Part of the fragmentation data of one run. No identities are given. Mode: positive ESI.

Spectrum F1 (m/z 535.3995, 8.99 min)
535.397	100
533.417	13
223.128	8
532.399	6
282.267	4
514.977	3
417.328	3
209.121	3
173.138	3
234.122	2
360.852	2
444.781	2
424.800	2
184.897	2
279.138	2
191.108	2
251.162	2
261.117	2

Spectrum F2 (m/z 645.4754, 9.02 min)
645.469	100
643.461	32
389.231	26
361.200	23
359.182	19
363.208	18
301.180	13
357.253	10
387.215	10
463.381	9
642.483	9
482.765	8
362.216	8
331.227	7
500.413	7
335.139	7
517.398	7
580.714	7

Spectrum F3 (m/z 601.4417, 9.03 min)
601.443	100
317.173	46
599.427	40
345.206	26
315.154	18
347.229	11
411.361	11
303.194	10
123.086	9
412.361	9
135.120	9
287.199	8
531.425	8
191.104	8
269.182	7
346.208	7
395.365	7
263.132	7

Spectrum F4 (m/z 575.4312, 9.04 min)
575.424	100
573.411	93
317.175	32
305.169	15
291.156	12
319.186	12
155.073	11
165.097	11
292.164	11
417.331	11
400.843	10
347.211	9
177.086	9
293.178	9
506.394	9
572.396	8
175.115	8
335.221	8

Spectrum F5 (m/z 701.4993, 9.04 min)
701.493	100
417.227	45
699.484	44
699.521	38
657.440	22
217.120	19
459.277	19
198.133	17
415.225	16
136.120	15
419.241	15
465.414	14
462.774	13
445.383	12
501.333	12
647.477	12
289.107	12
685.490	11

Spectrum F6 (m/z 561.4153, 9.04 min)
561.416	100
559.526	38
559.421	28
279.158	14
163.078	11
303.191	11
302.198	11
400.847	10
518.402	10
282.274	10
397.011	9
276.131	8
491.415	7
137.090	7
211.093	7
558.428	7
514.829	7
230.158	7

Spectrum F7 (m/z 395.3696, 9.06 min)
119.086	100
275.286	72
145.099	61
205.199	56
393.227	52
95.087	49
159.108	49
94.073	47
93.070	46
133.096	44
379.234	42
228.182	41
234.232	41
319.236	41
109.101	33
261.947	32
247.225	31
332.325	12

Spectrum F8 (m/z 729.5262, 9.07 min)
729.527	100
727.496	40
727.538	33
447.269	18
475.320	14
179.106	13
413.257	13
201.165	12
445.246	12
471.304	11
326.188	10
726.538	10
150.092	10
159.106	9
395.250	9
207.143	9
161.097	8
472.300	8

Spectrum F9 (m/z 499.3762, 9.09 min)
499.376	100
215.106	11
143.071	5
109.068	4
157.022	4
175.143	4
226.954	3
137.053	3
226.979	3
455.885	3
497.425	3
205.122	3
341.878	3
496.451	2
497.326	2
465.385	2
233.123	2
481.381	2

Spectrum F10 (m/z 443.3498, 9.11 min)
443.350	100
345.184	16
162.136	15
350.299	15
175.034	13
225.038	11
240.910	11
357.184	10
361.128	5

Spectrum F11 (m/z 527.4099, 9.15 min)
527.406	100
243.133	23
244.133	8
525.401	4
133.101	3
236.067	3
227.166	3
184.888	3
255.137	2
414.396	2
239.104	2
480.020	2
523.500	2
459.346	2
482.802	2
413.314	2
525.351	2
335.295	2

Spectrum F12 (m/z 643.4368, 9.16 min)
643.434	100
389.228	37
641.482	29
385.234	24
640.461	12
259.166	12
181.116	11
180.193	11
233.076	11
387.247	10
390.230	10
389.261	10
621.006	9
574.508	9
314.261	9
577.210	9
345.856	8
439.395	8

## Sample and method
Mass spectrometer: maXis
Study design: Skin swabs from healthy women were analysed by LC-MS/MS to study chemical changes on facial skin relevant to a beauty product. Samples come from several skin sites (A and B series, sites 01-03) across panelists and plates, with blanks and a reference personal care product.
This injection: run type: blank; method: C18 reverse phase, ESI positive, maXis
Title: Shiseido skin samples
